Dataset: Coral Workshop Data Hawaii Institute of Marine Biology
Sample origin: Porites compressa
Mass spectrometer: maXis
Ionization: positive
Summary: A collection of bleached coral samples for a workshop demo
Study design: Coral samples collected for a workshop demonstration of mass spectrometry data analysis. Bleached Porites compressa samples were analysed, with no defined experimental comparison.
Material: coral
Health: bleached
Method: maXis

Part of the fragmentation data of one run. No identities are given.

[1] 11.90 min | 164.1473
msms = [(135.104, 100), (134.097, 78), (148.111, 31), (149.119, 16), (120.083, 15), (136.106, 14), (106.075, 14), (105.073, 12), (119.073, 12), (150.126, 11), (118.067, 10), (94.070, 10), (162.102, 10), (121.087, 9), (139.063, 9), (158.096, 9), (117.051, 9), (134.886, 8), (137.084, 8), (164.149, 8), (151.005, 7), (122.851, 6), (107.082, 5)]

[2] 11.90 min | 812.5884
msms = [(150.128, 100), (151.133, 14), (226.951, 12), (336.927, 7), (472.899, 4), (270.982, 4)]

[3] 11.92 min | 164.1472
msms = [(134.097, 100), (135.105, 94), (149.122, 50), (148.113, 31), (121.089, 28), (120.082, 26), (106.068, 21), (146.101, 20), (107.070, 19), (150.119, 16), (108.073, 14), (117.066, 12), (119.077, 12), (94.064, 11), (132.081, 10), (104.048, 9), (118.067, 8), (133.074, 7), (137.080, 7)]

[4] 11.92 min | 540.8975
msms = [(200.952, 100), (226.955, 26), (201.959, 25), (158.962, 24), (243.931, 18), (130.990, 18), (309.150, 17), (132.988, 17), (351.189, 17), (270.973, 16), (283.279, 15), (310.928, 15), (135.004, 14), (496.300, 13), (151.032, 13), (311.123, 13), (187.067, 12), (282.265, 12), (365.070, 12), (265.950, 12), (239.963, 11), (442.951, 10), (265.097, 10), (523.413, 10), (151.887, 9), (244.896, 9), (416.887, 9), (277.172, 8)]

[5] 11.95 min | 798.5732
msms = [(136.113, 100), (184.070, 28), (226.950, 20), (566.881, 20), (158.961, 19), (137.114, 18), (462.855, 14), (570.879, 12), (185.076, 12), (230.045, 12), (685.417, 12), (287.191, 12), (430.898, 12), (281.937, 11), (264.123, 10), (336.013, 10), (336.914, 10), (134.089, 10), (391.897, 10), (120.085, 10), (401.943, 10), (466.218, 10), (270.985, 9), (191.061, 9), (227.958, 9), (381.277, 9), (610.969, 9), (794.535, 9)]

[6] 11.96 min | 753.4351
msms = [(685.431, 100), (686.436, 85), (226.954, 47), (709.394, 36), (710.384, 32), (336.924, 31), (673.569, 21), (158.966, 21), (711.394, 18), (311.943, 18), (684.642, 17), (415.861, 17), (420.892, 17), (531.894, 16), (362.922, 15), (435.328, 15), (687.439, 15), (296.093, 15), (534.854, 15), (218.925, 14), (556.841, 14), (686.501, 14), (485.885, 14), (620.547, 14), (751.537, 14), (270.981, 14), (286.956, 13), (271.969, 13)]

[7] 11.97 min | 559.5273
msms = [(226.954, 100), (216.925, 57), (227.953, 47), (150.981, 37), (275.162, 34), (140.960, 32), (158.967, 32), (135.004, 31), (389.184, 31), (200.950, 30), (271.123, 30), (230.924, 29), (313.893, 28), (144.004, 27), (287.209, 27), (288.976, 27), (354.026, 27), (557.424, 25), (366.899, 25), (357.135, 23), (425.206, 23), (489.273, 23), (499.423, 23), (294.919, 22), (403.311, 22), (515.294, 22), (227.016, 21), (217.112, 19)]

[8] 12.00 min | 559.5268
msms = [(559.519, 100), (158.966, 39), (226.950, 36), (216.922, 25), (200.955, 23), (352.897, 21), (135.010, 16), (209.086, 16), (466.845, 14), (298.908, 14), (245.106, 13), (164.938, 13), (357.153, 12), (557.426, 12), (230.920, 12), (140.964, 12), (557.121, 12), (90.985, 11), (406.926, 11), (190.923, 11), (308.879, 11), (344.122, 11), (366.911, 11), (312.049, 10), (322.889, 10), (493.214, 10), (333.150, 10), (555.356, 10)]

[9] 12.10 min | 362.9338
msms = [(158.966, 100), (240.052, 33), (231.061, 19), (163.116, 18), (90.978, 16), (194.007, 16), (123.080, 15), (230.061, 15), (248.211, 13), (344.231, 13), (361.172, 12), (163.149, 11), (307.232, 11), (150.977, 10), (159.974, 10), (226.957, 9), (159.137, 7), (268.302, 7), (361.001, 5), (179.144, 5)]

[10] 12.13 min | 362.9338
msms = [(158.964, 100), (226.954, 40), (159.167, 25), (230.078, 20), (303.218, 19), (199.138, 19), (159.981, 18), (240.059, 18), (305.099, 17), (149.136, 17), (226.810, 15), (122.107, 15), (241.057, 15), (289.247, 14), (188.155, 14), (227.948, 14), (90.979, 14), (125.105, 13), (251.160, 13), (120.083, 13), (242.062, 12), (193.998, 11), (230.216, 9), (148.108, 9)]

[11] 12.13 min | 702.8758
msms = [(226.953, 100), (362.928, 27), (430.917, 19), (158.966, 9), (294.942, 6), (498.910, 6), (241.100, 4), (612.839, 4)]

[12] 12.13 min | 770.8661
msms = [(226.951, 100), (362.926, 47), (430.913, 38), (184.071, 15), (158.967, 13), (294.941, 11), (498.902, 9), (363.928, 8), (431.909, 7), (767.643, 7), (297.228, 7), (302.991, 6), (634.879, 6), (227.957, 6), (430.849, 5), (745.806, 5), (559.519, 5), (488.887, 5), (244.982, 5), (502.891, 5), (218.925, 5), (702.874, 5), (224.923, 5), (228.965, 5), (432.010, 5), (90.982, 5), (301.118, 5), (326.903, 4)]

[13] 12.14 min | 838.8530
msms = [(430.915, 100), (362.926, 72), (226.951, 52), (294.937, 19), (498.906, 18), (431.923, 17), (363.927, 15), (566.890, 15), (634.878, 13), (770.846, 9), (227.044, 9), (702.854, 9), (499.902, 8), (772.647, 8), (797.826, 8), (129.991, 8), (369.879, 8), (500.911, 8), (505.344, 8), (466.247, 7), (574.832, 7), (369.225, 7), (363.219, 6), (298.926, 6), (696.805, 6), (227.954, 6), (410.845, 6), (438.166, 6)]

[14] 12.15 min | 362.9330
msms = [(158.964, 100), (90.978, 65), (227.950, 51), (226.952, 42), (123.087, 37), (232.057, 34), (211.000, 34), (307.229, 30), (223.917, 30), (219.847, 29), (361.228, 29), (227.070, 28), (230.058, 28), (149.123, 28), (246.988, 28), (241.053, 27), (240.044, 25), (229.057, 23), (179.145, 22), (160.971, 21), (285.249, 19), (353.015, 19), (272.160, 18), (180.148, 11)]

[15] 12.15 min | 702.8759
msms = [(226.952, 100), (362.925, 26), (430.912, 17), (158.966, 16), (294.941, 10), (227.954, 4), (228.955, 4)]

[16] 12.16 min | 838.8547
msms = [(430.914, 100), (226.950, 82), (362.925, 60), (158.964, 27), (294.941, 26), (498.899, 18), (566.885, 13), (634.879, 13), (568.900, 10), (431.913, 10), (363.926, 9), (480.783, 9), (494.556, 8), (226.988, 8), (558.787, 8), (465.227, 8), (270.969, 7), (414.304, 7), (432.898, 7), (812.839, 7), (702.877, 7), (502.885, 7), (708.826, 6), (336.943, 6), (705.629, 6), (295.983, 6), (364.929, 6), (216.921, 6)]

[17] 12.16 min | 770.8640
msms = [(226.951, 100), (362.925, 46), (430.913, 40), (294.938, 17), (363.930, 9), (432.915, 7), (498.917, 6), (265.987, 5), (227.951, 5), (129.995, 4), (276.938, 4), (200.955, 4), (572.870, 4), (702.814, 4), (216.930, 4)]

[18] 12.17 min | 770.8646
msms = [(226.954, 100), (362.927, 53), (430.918, 43), (158.965, 23), (294.937, 21), (227.957, 17), (702.846, 9), (634.929, 9), (184.074, 9), (572.859, 7), (200.956, 7), (174.938, 7), (228.966, 6), (431.922, 6), (679.509, 6), (150.131, 6), (360.320, 6), (364.947, 6), (500.903, 6), (311.966, 5), (438.187, 5), (337.922, 5), (634.885, 5), (216.925, 5), (363.671, 5), (432.002, 5), (437.184, 5), (482.344, 5)]

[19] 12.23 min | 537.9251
msms = [(200.954, 100), (129.990, 50), (158.964, 27), (90.977, 22), (226.954, 21), (197.979, 21), (365.163, 19), (288.141, 18), (132.992, 17), (371.224, 17), (330.847, 16), (535.229, 15), (336.928, 14), (413.216, 14), (265.961, 14), (302.044, 14), (128.951, 13), (333.081, 12), (135.001, 12), (317.043, 11), (455.141, 10), (407.186, 10), (535.293, 10), (520.578, 8), (226.990, 7), (267.047, 6), (277.177, 5), (283.076, 5)]

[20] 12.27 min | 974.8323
msms = [(430.911, 100), (498.896, 60), (566.888, 53), (226.950, 51), (362.923, 48), (634.889, 35), (702.869, 27), (568.889, 26), (158.965, 23), (570.869, 22), (312.360, 15), (499.883, 15), (567.892, 15), (270.981, 14), (298.019, 14), (635.902, 13), (228.954, 13), (434.888, 13), (709.820, 13), (265.976, 12), (430.428, 12), (431.913, 12), (656.324, 12), (502.901, 11), (567.849, 11), (227.950, 11), (563.254, 11), (435.933, 11)]

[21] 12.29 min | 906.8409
msms = [(430.910, 100), (362.924, 60), (498.894, 58), (566.882, 40), (226.949, 28), (158.963, 25), (294.941, 22), (634.874, 17), (499.910, 11), (274.758, 10), (703.919, 10), (296.937, 9), (568.901, 9), (499.144, 9), (228.947, 9), (635.861, 9), (511.919, 8), (625.212, 8), (235.128, 8), (502.850, 8), (160.971, 8), (406.941, 7), (153.054, 7), (745.587, 7), (239.962, 7), (423.163, 7), (431.914, 7), (264.125, 7)]

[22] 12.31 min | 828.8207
msms = [(226.951, 100), (216.921, 39), (362.927, 35), (422.874, 30), (352.898, 27), (420.888, 23), (474.962, 22), (498.914, 21), (430.917, 21), (174.932, 20), (469.926, 20), (728.818, 20), (421.901, 19), (531.875, 19), (227.956, 19), (718.902, 19), (404.897, 19), (431.922, 19), (566.387, 19), (489.058, 18), (692.857, 18), (824.672, 18), (825.547, 18), (570.377, 18), (605.856, 18), (746.863, 18), (257.037, 18), (475.968, 18)]

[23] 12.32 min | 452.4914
msms = [(440.095, 100), (172.176, 98), (103.100, 94), (187.053, 92), (161.027, 91), (442.035, 86), (228.239, 82), (266.081, 80), (200.955, 78), (386.179, 77), (172.116, 72), (372.162, 71), (284.278, 69), (319.108, 68), (377.217, 68), (414.267, 65), (371.157, 63), (392.312, 63), (217.088, 62), (352.948, 62), (315.230, 58), (449.814, 58), (450.371, 49), (450.303, 48), (303.196, 46), (380.172, 34), (399.777, 32), (442.487, 25)]

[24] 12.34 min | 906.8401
msms = [(226.952, 100), (430.913, 80), (362.927, 79), (498.899, 63), (566.885, 30), (499.907, 26), (158.965, 23), (431.918, 22), (634.851, 20), (294.942, 18), (463.182, 13), (442.303, 13), (532.868, 12), (702.831, 12), (430.971, 11), (582.879, 11), (588.176, 11), (431.760, 11), (723.820, 11), (227.957, 10), (363.926, 10), (431.008, 10), (601.002, 10), (311.278, 10), (567.895, 10), (568.888, 10), (423.308, 10), (472.921, 10)]

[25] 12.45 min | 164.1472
msms = [(135.106, 100), (134.098, 43), (149.117, 30), (164.146, 29), (120.081, 20), (136.111, 19), (121.091, 16), (109.079, 10), (139.064, 10), (103.058, 9), (118.070, 9), (147.107, 9), (161.093, 9), (106.068, 9), (102.034, 9), (150.127, 9), (132.094, 8), (136.046, 8), (117.075, 8), (148.111, 8), (91.055, 7), (146.104, 7), (136.894, 5)]

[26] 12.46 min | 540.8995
msms = [(200.954, 100), (201.955, 20), (248.125, 19), (245.980, 17), (158.959, 16), (538.573, 16), (330.844, 15), (135.002, 15), (336.950, 15), (337.118, 14), (140.074, 14), (339.233, 14), (473.366, 13), (146.981, 13), (262.878, 13), (104.004, 13), (226.958, 13), (232.095, 12), (345.127, 12), (539.367, 12), (197.977, 11), (240.968, 11), (265.968, 11), (129.989, 11), (309.121, 11), (335.173, 11), (175.813, 10), (379.924, 10)]

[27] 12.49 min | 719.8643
msms = [(226.953, 100), (242.931, 50), (158.967, 47), (243.948, 37), (362.923, 25), (244.984, 24), (472.905, 24), (686.532, 19), (378.923, 19), (299.188, 17), (311.932, 17), (227.963, 16), (294.939, 16), (404.917, 16), (465.943, 16), (310.930, 15), (717.664, 15), (174.933, 15), (216.922, 15), (265.962, 15), (416.854, 15), (587.359, 15), (250.952, 15), (270.984, 15), (200.945, 14), (473.326, 14), (618.806, 14), (297.044, 13)]

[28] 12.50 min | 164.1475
msms = [(134.097, 100), (135.105, 83), (148.114, 25), (149.120, 24), (120.083, 22), (164.145, 11), (132.081, 10), (118.066, 9), (121.075, 9), (136.106, 9), (150.114, 8), (131.077, 8), (162.105, 7), (146.092, 7), (146.973, 6), (93.073, 5), (149.182, 4)]

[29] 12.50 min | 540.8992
msms = [(200.953, 100), (135.004, 56), (226.954, 36), (270.975, 27), (158.962, 24), (201.956, 23), (174.958, 20), (223.090, 19), (107.972, 17), (265.963, 15), (442.320, 15), (267.964, 15), (129.988, 14), (232.130, 13), (266.969, 13), (243.937, 13), (539.259, 13), (270.999, 13), (197.976, 12), (463.213, 12), (227.956, 12), (285.199, 12), (134.019, 11), (266.114, 11), (270.063, 11), (469.367, 11), (336.920, 10), (292.900, 10)]

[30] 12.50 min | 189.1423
msms = [(134.097, 100), (149.121, 51), (108.088, 21), (160.099, 21), (158.094, 19), (107.091, 18), (123.094, 18), (135.101, 18), (148.117, 17), (174.122, 16), (106.903, 15), (146.092, 15), (150.117, 14), (121.079, 14), (173.121, 13), (145.076, 13), (133.081, 12), (174.101, 10), (159.094, 8), (135.118, 7), (150.134, 5)]

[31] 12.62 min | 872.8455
msms = [(226.953, 100), (362.925, 38), (158.964, 33), (634.871, 30), (263.161, 22), (655.145, 21), (838.805, 21), (270.984, 19), (440.957, 17), (601.871, 17), (606.901, 17), (227.957, 17), (566.892, 17), (265.958, 17), (534.178, 17), (295.939, 16), (447.896, 16), (598.848, 16), (294.933, 16), (870.635, 15), (806.719, 15), (702.853, 15), (462.902, 14), (634.496, 14), (564.178, 14), (667.859, 14), (200.956, 14), (363.939, 14)]

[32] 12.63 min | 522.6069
msms = [(522.599, 100), (337.088, 18), (339.126, 17), (200.956, 16), (183.025, 15), (298.908, 15), (302.231, 14), (501.329, 14), (226.949, 14), (270.325, 13), (336.923, 12), (378.815, 12), (164.930, 12), (292.195, 12), (456.308, 12), (134.996, 11), (437.291, 11), (249.182, 10), (438.766, 10), (471.815, 10), (358.866, 10), (228.946, 9), (291.227, 9), (338.943, 8), (519.311, 7), (517.612, 6), (393.200, 5)]

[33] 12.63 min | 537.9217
msms = [(200.952, 100), (158.964, 46), (226.956, 43), (129.986, 41), (197.976, 34), (536.356, 21), (174.951, 16), (358.851, 16), (536.304, 16), (535.311, 16), (268.933, 16), (265.967, 15), (408.089, 15), (423.223, 15), (277.147, 14), (437.324, 14), (348.848, 13), (317.872, 13), (514.885, 13), (504.337, 12), (304.282, 12), (323.138, 12), (302.213, 11), (311.307, 11), (366.926, 11), (365.003, 10), (273.794, 10), (227.283, 9)]

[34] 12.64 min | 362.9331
msms = [(158.967, 100), (226.950, 56), (90.979, 37), (160.951, 20), (151.140, 20), (345.159, 18), (243.059, 17), (361.157, 15), (323.131, 15), (145.102, 14), (240.054, 13), (195.099, 13), (232.058, 12), (159.963, 11), (130.970, 11), (158.920, 9), (227.070, 6)]

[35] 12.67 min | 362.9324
msms = [(158.964, 100), (90.979, 73), (226.956, 70), (179.146, 30), (181.089, 29), (159.967, 28), (361.207, 26), (235.130, 26), (230.055, 25), (104.968, 24), (200.956, 24), (232.061, 22), (240.060, 21), (229.039, 20), (359.756, 18), (153.067, 16), (251.134, 15), (323.110, 11), (241.928, 8)]

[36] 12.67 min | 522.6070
msms = [(226.955, 100), (456.253, 57), (132.989, 54), (135.051, 54), (165.088, 53), (123.052, 51), (455.178, 49), (135.005, 48), (250.913, 47), (106.947, 46), (159.976, 42), (270.966, 41), (519.334, 41), (519.810, 41), (270.701, 40), (434.876, 38), (277.223, 37), (270.305, 35), (520.305, 35), (298.922, 34), (520.591, 34), (200.958, 32), (206.892, 32), (301.200, 29), (404.923, 27), (362.922, 25), (452.808, 25), (236.083, 23)]

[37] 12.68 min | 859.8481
msms = [(226.953, 100), (430.909, 25), (447.901, 24), (404.935, 18), (474.928, 17), (227.959, 17), (362.930, 17), (548.901, 16), (604.471, 15), (294.947, 15), (520.823, 15), (857.758, 15), (472.903, 15), (619.531, 15), (702.876, 15), (270.996, 14), (518.967, 14), (652.829, 14), (774.826, 13), (266.971, 13), (270.960, 13), (465.219, 13), (516.906, 13), (668.852, 13), (498.898, 13), (704.858, 13), (634.878, 12), (652.910, 12)]

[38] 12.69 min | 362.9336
msms = [(158.966, 100), (240.059, 29), (123.082, 27), (226.946, 24), (230.066, 23), (321.095, 21), (259.112, 17), (149.124, 17), (241.056, 16), (179.143, 14), (297.056, 14), (159.966, 13), (233.075, 12), (361.166, 12), (135.005, 12), (215.023, 11), (212.048, 11), (232.064, 11), (242.056, 10), (243.047, 10), (90.979, 9), (202.026, 9), (163.802, 8), (303.235, 8), (239.902, 8), (91.032, 5), (159.830, 4)]

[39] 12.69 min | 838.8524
msms = [(362.929, 100), (430.914, 93), (226.952, 69), (498.898, 49), (294.938, 25), (158.966, 20), (227.948, 18), (634.887, 18), (566.887, 13), (702.858, 12), (200.953, 10), (431.933, 10), (354.881, 9), (135.005, 8), (265.968, 8), (818.895, 8), (500.202, 8), (587.569, 7), (431.902, 7), (478.922, 7), (295.956, 7), (499.920, 7), (746.908, 7), (771.484, 7), (242.923, 7), (567.871, 7), (835.527, 7), (532.928, 7)]

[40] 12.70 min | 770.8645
msms = [(226.952, 100), (362.925, 54), (430.915, 33), (294.938, 16), (158.968, 11), (498.893, 9), (364.934, 7), (634.890, 6), (261.221, 5), (566.899, 5), (474.941, 5), (432.913, 5), (255.006, 4), (420.871, 4), (704.907, 4), (227.957, 4), (228.955, 4), (376.978, 4), (610.854, 4), (767.675, 4), (360.908, 4), (568.882, 4)]

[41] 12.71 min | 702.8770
msms = [(226.952, 100), (362.925, 33), (158.965, 21), (294.938, 19), (430.913, 16), (227.959, 5)]

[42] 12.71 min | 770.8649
msms = [(226.952, 100), (362.927, 44), (430.910, 35), (294.940, 18), (158.964, 17), (227.955, 8), (634.869, 8), (566.908, 6), (495.898, 5), (768.583, 5), (363.932, 5), (362.747, 5), (369.197, 5), (242.926, 4), (455.313, 4), (200.952, 4)]

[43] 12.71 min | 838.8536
msms = [(226.952, 100), (430.912, 77), (362.928, 65), (498.902, 29), (566.888, 18), (294.937, 18), (158.965, 15), (363.935, 13), (431.924, 9), (556.867, 8), (500.903, 8), (634.878, 8), (381.282, 6), (702.839, 6), (469.922, 6), (228.960, 6), (620.804, 6), (301.138, 6), (227.954, 5), (445.973, 5), (447.908, 5), (706.835, 5), (364.921, 5), (434.863, 5), (216.921, 5), (200.936, 5), (572.846, 5), (421.251, 5)]

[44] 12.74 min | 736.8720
msms = [(226.952, 100), (362.923, 42), (430.913, 42), (566.902, 34), (498.886, 29), (396.948, 22), (294.934, 20), (446.883, 19), (466.252, 17), (703.830, 17), (158.964, 17), (335.932, 17), (367.099, 17), (378.909, 17), (566.868, 17), (434.887, 16), (422.852, 15), (634.868, 15), (376.933, 15), (465.922, 15), (228.944, 14), (465.207, 14), (447.881, 14), (413.262, 13), (603.847, 13), (626.816, 13), (734.603, 13), (270.975, 13)]

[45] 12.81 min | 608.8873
msms = [(200.954, 100), (226.952, 22), (158.965, 18), (270.984, 16), (135.007, 15), (466.839, 10), (336.931, 10), (265.959, 10), (606.412, 10), (125.141, 9), (375.934, 9), (123.053, 8), (156.986, 8), (244.974, 8), (378.923, 8), (266.976, 8), (577.386, 8), (159.972, 7), (352.197, 7), (569.370, 7), (294.948, 7), (243.944, 7), (310.923, 7), (313.071, 7), (406.326, 7), (314.086, 6), (362.922, 6), (421.141, 6)]

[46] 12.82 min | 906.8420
msms = [(430.918, 100), (498.905, 94), (226.954, 60), (362.930, 46), (566.890, 27), (363.921, 27), (431.923, 23), (634.899, 16), (634.869, 15), (702.875, 13), (158.966, 12), (301.213, 12), (336.922, 10), (420.895, 10), (446.893, 9), (488.880, 9), (380.971, 9), (499.876, 9), (752.754, 9), (227.961, 9), (294.943, 9), (353.254, 9), (432.898, 9), (781.833, 9), (228.956, 8), (560.015, 8), (362.876, 8), (484.963, 8)]

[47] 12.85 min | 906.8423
msms = [(430.914, 100), (362.925, 81), (498.900, 72), (226.950, 68), (566.883, 27), (634.892, 19), (294.934, 16), (702.868, 15), (432.918, 13), (90.979, 12), (499.915, 12), (378.904, 11), (228.955, 10), (838.822, 10), (420.883, 10), (835.551, 10), (135.049, 9), (365.924, 9), (535.324, 9), (265.955, 9), (158.965, 9), (431.054, 9), (437.183, 9), (568.897, 9), (354.053, 9), (631.137, 9), (369.217, 8), (764.799, 8)]

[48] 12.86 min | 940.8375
msms = [(226.954, 100), (430.915, 39), (362.925, 37), (294.947, 20), (531.895, 19), (872.143, 19), (600.368, 18), (563.436, 18), (498.926, 17), (227.957, 16), (792.319, 16), (814.794, 16), (422.887, 16), (570.853, 16), (734.790, 16), (782.952, 16), (270.987, 15), (850.790, 15), (830.812, 15), (158.966, 14), (540.883, 14), (297.005, 14), (702.742, 14), (665.850, 13), (676.880, 13), (825.291, 13), (584.918, 12), (938.994, 12)]

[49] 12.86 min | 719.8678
msms = [(226.954, 100), (243.943, 33), (158.964, 31), (135.000, 25), (378.914, 25), (380.937, 24), (242.926, 19), (270.972, 18), (329.187, 18), (184.074, 17), (362.915, 16), (404.924, 16), (671.887, 16), (472.908, 15), (200.955, 14), (566.880, 14), (608.873, 14), (244.975, 14), (226.986, 13), (106.955, 13), (350.124, 13), (361.056, 13), (448.161, 13), (587.371, 13), (282.985, 12), (581.554, 12), (352.904, 12), (392.932, 12)]

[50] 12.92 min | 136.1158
msms = [(121.091, 100), (120.083, 75), (136.112, 34), (106.067, 26), (134.097, 18), (122.095, 18), (94.073, 11), (108.083, 9), (104.052, 7), (132.085, 6), (93.071, 6), (95.087, 5), (134.031, 5), (92.055, 5), (119.076, 5), (91.053, 5), (118.067, 4)]

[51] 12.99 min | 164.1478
msms = [(135.106, 100), (134.098, 83), (149.118, 41), (148.113, 40), (164.145, 27), (121.083, 17), (136.080, 15), (135.131, 15), (118.072, 14), (106.065, 13), (92.058, 13), (120.081, 12), (108.085, 12), (136.107, 11), (147.098, 10)]
